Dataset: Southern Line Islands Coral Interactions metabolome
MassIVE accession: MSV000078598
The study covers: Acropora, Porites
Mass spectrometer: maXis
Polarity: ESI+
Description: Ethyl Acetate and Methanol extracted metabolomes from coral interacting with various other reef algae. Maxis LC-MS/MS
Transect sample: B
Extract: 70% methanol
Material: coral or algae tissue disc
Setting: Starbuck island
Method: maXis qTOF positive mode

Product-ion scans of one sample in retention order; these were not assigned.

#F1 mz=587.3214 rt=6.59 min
WEAK: 123.043 319.249 321.203 418.308 452.190 525.282
STRONG: 104.107 459.244 518.326 587.319

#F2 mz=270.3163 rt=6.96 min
STRONG: 95.049 118.924 136.929 158.100 158.957 159.005 181.075 184.112 239.928 241.958

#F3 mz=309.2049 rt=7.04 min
STRONG: 104.106 105.107 107.049 118.920 121.100 125.000 137.060 137.077 145.100 201.116

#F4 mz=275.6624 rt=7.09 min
STRONG: 99.045 120.088 136.927 149.023 211.145 215.183 228.987 239.192 252.140 273.164

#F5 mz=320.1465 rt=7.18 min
STRONG: 95.090 138.930 149.133 211.090 216.984 268.050 273.227 285.993 291.173 309.123

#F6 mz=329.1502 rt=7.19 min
STRONG: 105.066 125.061 149.180 236.001 256.029 286.310 288.314 310.321 326.379 327.383

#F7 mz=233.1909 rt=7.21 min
STRONG: 123.077 128.066 158.067 161.095 187.114 189.125 201.129 203.147 217.158 233.190

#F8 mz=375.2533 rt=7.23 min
STRONG: 121.104 136.932 179.149 179.167 213.194 261.192 291.146 315.185 325.164 359.222

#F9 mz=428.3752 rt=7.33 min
STRONG: 63.995 104.109 173.132 175.041 184.071 193.957 223.122 311.294 369.286 428.379

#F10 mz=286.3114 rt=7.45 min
STRONG: 104.108 105.075 113.032 113.995 141.041 150.052 192.952 210.986 221.008 259.007

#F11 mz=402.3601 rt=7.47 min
STRONG: 92.060 135.119 145.105 174.087 257.130 277.137 283.688 296.059 399.304 400.310

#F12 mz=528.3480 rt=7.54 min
STRONG: 98.983 104.103 124.076 125.002 198.103 204.038 205.057 261.189 341.304 473.303

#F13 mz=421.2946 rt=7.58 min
STRONG: 136.016 145.102 171.119 185.139 192.960 242.078 402.302 403.283 404.281 419.280

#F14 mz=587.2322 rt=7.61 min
WEAK: 383.051 425.152
STRONG: 189.035 301.138 402.273 512.221 543.251 584.891 585.368 587.226

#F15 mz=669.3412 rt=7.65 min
STRONG: 157.103 388.239 392.325 577.279 592.315 609.320 651.329 667.352 667.399 669.335

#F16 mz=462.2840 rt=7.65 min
STRONG: 140.994 157.078 197.021 267.064 286.875 294.307 343.197 361.202 402.259 462.279

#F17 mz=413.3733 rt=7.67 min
WEAK: 107.090 135.054 139.125 177.125 339.240
STRONG: 116.074 119.080 161.091 327.335 413.370

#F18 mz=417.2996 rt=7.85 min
STRONG: 125.057 148.049 172.938 203.065 257.228 271.086 313.204 328.348 331.210 415.295

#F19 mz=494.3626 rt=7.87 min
STRONG: 104.108 109.101 167.071 183.065 225.154 322.345 323.352 340.361 476.349 492.307

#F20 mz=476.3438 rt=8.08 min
WEAK: 121.101 161.097 163.149 305.246 306.252 362.206 415.329
STRONG: 343.195 344.198 361.206

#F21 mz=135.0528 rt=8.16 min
WEAK: 121.120
STRONG: 106.068 119.062 120.081 121.086

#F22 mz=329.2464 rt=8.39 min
STRONG: 95.086 99.055 107.086 121.104 159.047 162.132 180.992 208.122 222.151 261.102

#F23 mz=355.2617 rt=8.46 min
STRONG: 93.061 123.121 149.092 165.060 167.040 235.141 257.104 273.124 281.096 308.171

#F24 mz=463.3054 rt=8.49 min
STRONG: 145.113 185.117 201.168 351.178 352.172 352.211 461.271 461.316 461.360 463.303

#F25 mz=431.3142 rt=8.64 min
STRONG: 107.082 121.063 125.095 207.107 237.082 309.166 334.211 359.246 375.300 399.294

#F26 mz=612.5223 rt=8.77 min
WEAK: 147.122 157.103 193.102 239.239 257.252 269.114 270.147 277.152
STRONG: 297.206 612.523

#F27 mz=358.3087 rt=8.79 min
STRONG: 100.936 107.084 132.087 159.120 201.115 207.049 245.175 255.158 299.154 341.251

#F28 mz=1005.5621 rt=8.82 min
STRONG: 180.114 226.952 256.966 266.939 359.255 421.248 437.235 542.358 635.851 841.248

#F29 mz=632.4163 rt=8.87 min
STRONG: 226.950 251.090 252.090 266.136 269.102 569.404 572.391 575.347 630.415 632.413

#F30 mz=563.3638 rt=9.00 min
STRONG: 151.078 197.080 198.088 226.948 451.227 503.332 520.587 560.390 561.334 561.407

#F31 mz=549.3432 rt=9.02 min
STRONG: 183.067 184.076 295.191 377.181 438.241 489.316 539.856 546.378 547.389 549.341

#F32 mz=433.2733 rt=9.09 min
STRONG: 150.086 165.090 192.162 221.235 232.103 349.168 371.293 375.215 431.270 431.370

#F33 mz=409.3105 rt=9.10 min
STRONG: 93.088 107.086 123.117 137.097 245.039 277.143 323.234 351.308 398.884 407.232

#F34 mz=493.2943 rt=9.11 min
STRONG: 109.102 111.117 123.117 174.053 174.137 223.179 247.118 268.142 457.806 491.328

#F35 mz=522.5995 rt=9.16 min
WEAK: 139.074 270.313 309.177 341.176 464.293 464.519 465.516 481.235 519.305
STRONG: 522.596

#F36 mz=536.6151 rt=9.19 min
WEAK: 291.162 477.314 497.308
STRONG: 190.119 236.130 237.130 254.136 495.298 496.302 536.609

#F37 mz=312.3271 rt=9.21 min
STRONG: 96.047 127.938 130.063 139.038 165.123 186.099 197.113 200.100 216.180 264.160

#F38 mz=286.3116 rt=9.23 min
STRONG: 155.024 168.078 173.074 185.118 187.127 205.081 212.153 240.233 270.952 284.292

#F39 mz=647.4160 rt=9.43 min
STRONG: 263.126 281.143 307.117 579.388 644.456 644.510 645.452 645.493 645.538 647.416

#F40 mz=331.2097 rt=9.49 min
WEAK: 136.004 209.143 265.137 329.194
STRONG: 115.058 132.084 159.103 221.141 275.122 331.209

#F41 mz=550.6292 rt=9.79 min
WEAK: 123.117 149.137 254.281 307.219 515.344 547.253 547.316 547.454
STRONG: 226.956 550.628

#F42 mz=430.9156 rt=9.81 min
WEAK: 226.191 274.188 334.184 426.865 429.318
STRONG: 158.962 226.951 429.300 429.329 429.377

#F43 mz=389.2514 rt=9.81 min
WEAK: 120.044 132.080 147.007 149.038 191.072 251.158 328.118 331.195
STRONG: 387.203 389.250

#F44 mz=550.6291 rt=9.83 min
WEAK: 270.318 289.224 315.087 325.236 492.553 507.808 534.551 547.305 547.417
STRONG: 550.627

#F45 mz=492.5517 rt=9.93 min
WEAK: 121.104 172.093 235.087 291.132 383.220 489.295 489.390 489.429 490.375
STRONG: 492.546

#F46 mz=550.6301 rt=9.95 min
WEAK: 123.044 305.174 319.223 463.263 481.274 493.317 547.400 548.346
STRONG: 497.271 550.626

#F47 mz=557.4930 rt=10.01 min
WEAK: 123.121 216.925 226.948 399.274 469.319 525.340 554.376 554.577 555.471
STRONG: 557.489

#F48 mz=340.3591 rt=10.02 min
WEAK: 116.105 130.122 147.093 158.149 219.217 256.266 285.293 298.351
STRONG: 102.092 340.354

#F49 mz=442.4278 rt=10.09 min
STRONG: 102.054 116.071 235.057 252.269 270.279 271.282 312.292 330.303 369.164 399.236

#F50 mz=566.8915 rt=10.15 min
WEAK: 510.559
STRONG: 158.964 226.949 282.310 284.291 520.588 563.360 564.379 565.329 565.379

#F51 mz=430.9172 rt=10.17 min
STRONG: 139.076 158.963 165.091 177.090 191.105 226.949 415.277 429.258 429.310 429.363

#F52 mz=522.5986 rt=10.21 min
WEAK: 151.150 193.081 270.315 361.240 480.500 505.502 506.485 520.315 520.572
STRONG: 522.594

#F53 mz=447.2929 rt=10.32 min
WEAK: 90.977 175.958 184.890 205.163 380.189 383.300 445.283
STRONG: 445.326 445.363 447.291

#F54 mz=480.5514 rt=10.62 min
WEAK: 121.100 254.279 256.258 350.200 394.190 420.177 436.487 464.514 478.312
STRONG: 480.550

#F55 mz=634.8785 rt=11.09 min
WEAK: 82.998 227.956 598.401 631.534 632.564
STRONG: 123.117 158.965 226.953 362.933 631.565

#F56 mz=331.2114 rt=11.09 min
WEAK: 91.052 105.073 119.090 123.081 147.078 197.086
STRONG: 175.110 240.268 308.789 331.210

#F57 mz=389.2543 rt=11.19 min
WEAK: 123.077 149.014 251.133 333.279 360.314 373.216 374.193 387.201 387.247
STRONG: 389.251

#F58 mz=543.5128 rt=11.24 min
STRONG: 117.091 145.090 251.089 261.145 431.336 483.415 541.282 541.328 541.402 541.494

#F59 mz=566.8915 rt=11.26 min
WEAK: 335.018 466.531 495.268 511.568 563.377 564.599 565.353
STRONG: 158.963 226.950 564.373

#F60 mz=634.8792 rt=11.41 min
WEAK: 353.225 362.918 375.182 395.208 631.493 631.553 632.127 632.372
STRONG: 158.963 226.953

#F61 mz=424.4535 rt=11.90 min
STRONG: 123.047 165.127 172.170 183.061 247.182 263.128 307.193 322.069 335.221 424.452

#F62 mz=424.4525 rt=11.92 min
STRONG: 168.077 172.171 219.025 279.148 296.330 335.221 345.199 363.176 379.242 424.453

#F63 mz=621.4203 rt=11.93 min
STRONG: 197.090 215.025 226.951 459.386 520.594 552.368 618.599 619.382 619.416 621.423

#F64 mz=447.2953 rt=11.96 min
WEAK: 175.955 178.987 180.091 379.257 389.288 399.235 445.313 445.362
STRONG: 445.255 447.293

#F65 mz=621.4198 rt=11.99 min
STRONG: 206.134 226.952 377.301 520.586 606.645 618.412 619.351 619.399 619.468 621.416

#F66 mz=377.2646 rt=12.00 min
STRONG: 107.966 135.084 152.006 249.109 265.240 319.200 319.260 375.174 375.249 375.366

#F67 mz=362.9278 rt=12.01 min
STRONG: 158.963 158.988 179.037 179.139 226.951 293.088 304.198 361.161 361.219 361.270

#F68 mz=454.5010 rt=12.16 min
STRONG: 109.101 164.952 226.253 230.245 254.286 270.310 436.488 452.251 452.483 454.496

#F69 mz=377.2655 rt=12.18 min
STRONG: 107.966 158.965 163.150 193.084 237.108 243.108 319.185 321.121 375.251 377.260

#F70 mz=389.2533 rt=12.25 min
WEAK: 178.988 180.112 201.073 213.108 237.122 330.257 387.231 387.276
STRONG: 387.172 389.252

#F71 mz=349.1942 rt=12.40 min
STRONG: 137.133 157.109 209.117 209.140 233.117 258.130 261.142 261.187 291.214 347.192

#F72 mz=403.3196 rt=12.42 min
STRONG: 235.136 249.137 255.183 289.155 291.230 317.205 343.224 385.223 401.302 403.314

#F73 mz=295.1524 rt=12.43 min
STRONG: 90.976 95.090 97.042 109.066 149.092 160.131 161.016 234.114 249.036 254.122

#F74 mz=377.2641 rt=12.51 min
STRONG: 111.044 152.073 175.037 193.079 249.107 265.172 317.219 345.096 375.238 377.264

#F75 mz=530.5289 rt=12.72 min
STRONG: 158.961 162.104 221.120 249.150 256.263 321.197 427.354 473.422 488.469 530.529

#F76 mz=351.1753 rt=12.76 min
STRONG: 109.098 123.045 123.078 185.010 185.109 280.157 289.126 319.239 335.184 349.191

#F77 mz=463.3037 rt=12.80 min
WEAK: 253.144 254.146 288.021 321.094 415.289
STRONG: 331.264 461.271 461.323 461.357 463.301

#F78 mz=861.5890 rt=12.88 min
STRONG: 130.156 226.952 315.121 359.127 409.215 498.906 508.542 522.589 523.616 858.596

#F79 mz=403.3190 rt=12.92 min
STRONG: 163.110 164.072 215.071 233.085 261.152 301.135 304.342 313.148 401.291 403.315

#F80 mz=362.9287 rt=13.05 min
WEAK: 112.075 263.067 319.232
STRONG: 158.963 207.097 226.951 293.131 361.178 361.226 361.267

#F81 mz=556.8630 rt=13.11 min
STRONG: 158.961 216.925 218.920 226.952 308.925 352.893 508.543 554.245 554.378 554.875

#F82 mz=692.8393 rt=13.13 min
STRONG: 158.966 185.117 188.112 216.922 226.952 227.956 352.898 420.890 430.914 690.791

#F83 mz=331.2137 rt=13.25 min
STRONG: 98.984 170.027 218.858 222.100 240.264 245.937 250.887 260.171 278.895 331.211

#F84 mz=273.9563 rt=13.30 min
STRONG: 139.967 143.911 155.079 160.949 172.952 176.934 180.912 214.916 219.092 262.917

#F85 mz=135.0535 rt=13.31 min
STRONG: 49.998 77.045 91.058 105.062 106.066 118.070 120.090 121.090 122.081 131.064

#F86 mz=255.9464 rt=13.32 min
STRONG: 109.066 140.918 149.934 176.940 183.912 186.921 198.939 214.916 216.956 232.931

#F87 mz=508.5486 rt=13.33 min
WEAK: 104.110 305.147 352.883 372.022 392.844 433.857 455.092 466.767
STRONG: 227.166 508.549

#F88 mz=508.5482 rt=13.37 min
STRONG: 147.068 267.119 269.068 351.170 352.812 362.365 445.165 461.241 480.935 508.547

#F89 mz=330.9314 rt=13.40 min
STRONG: 114.968 163.071 169.045 215.036 226.953 234.935 250.922 269.071 285.149 287.888

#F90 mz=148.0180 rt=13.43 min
STRONG: 57.994 106.064 117.054 119.056 132.900 133.079 133.962 134.096 134.119 135.100

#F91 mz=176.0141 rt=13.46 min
STRONG: 92.900 105.933 105.950 107.969 116.978 132.077 134.006 138.952 140.951 150.913

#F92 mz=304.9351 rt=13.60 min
STRONG: 185.890 204.175 204.904 216.943 227.916 230.907 250.194 254.878 256.876 263.903

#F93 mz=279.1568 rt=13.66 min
STRONG: 114.097 117.964 165.903 171.940 183.914 184.917 195.917 213.923 216.966 265.881

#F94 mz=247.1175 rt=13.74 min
STRONG: 116.934 134.940 135.049 135.070 136.052 149.905 165.087 185.927 227.120 234.922

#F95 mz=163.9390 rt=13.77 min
STRONG: 88.956 118.969 124.077 131.095 134.947 142.983

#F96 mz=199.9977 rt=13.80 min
STRONG: 106.995 116.981 120.956 138.966 141.961 156.962 174.973 176.091 176.978 190.936

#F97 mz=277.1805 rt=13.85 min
STRONG: 109.105 113.962 152.949 165.907 177.912 184.914 198.928 213.915 216.938 234.955

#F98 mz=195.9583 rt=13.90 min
STRONG: 120.953 122.968 136.925 138.959 156.957 157.975 159.904 166.960 174.971 176.968

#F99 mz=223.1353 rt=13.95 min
STRONG: 101.948 111.915 120.953 130.954 138.965 147.120 156.985 174.984 182.933 184.968

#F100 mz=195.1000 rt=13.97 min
STRONG: 109.082 116.933 120.955 138.963 151.027 156.973 158.974 166.962 174.975 178.079
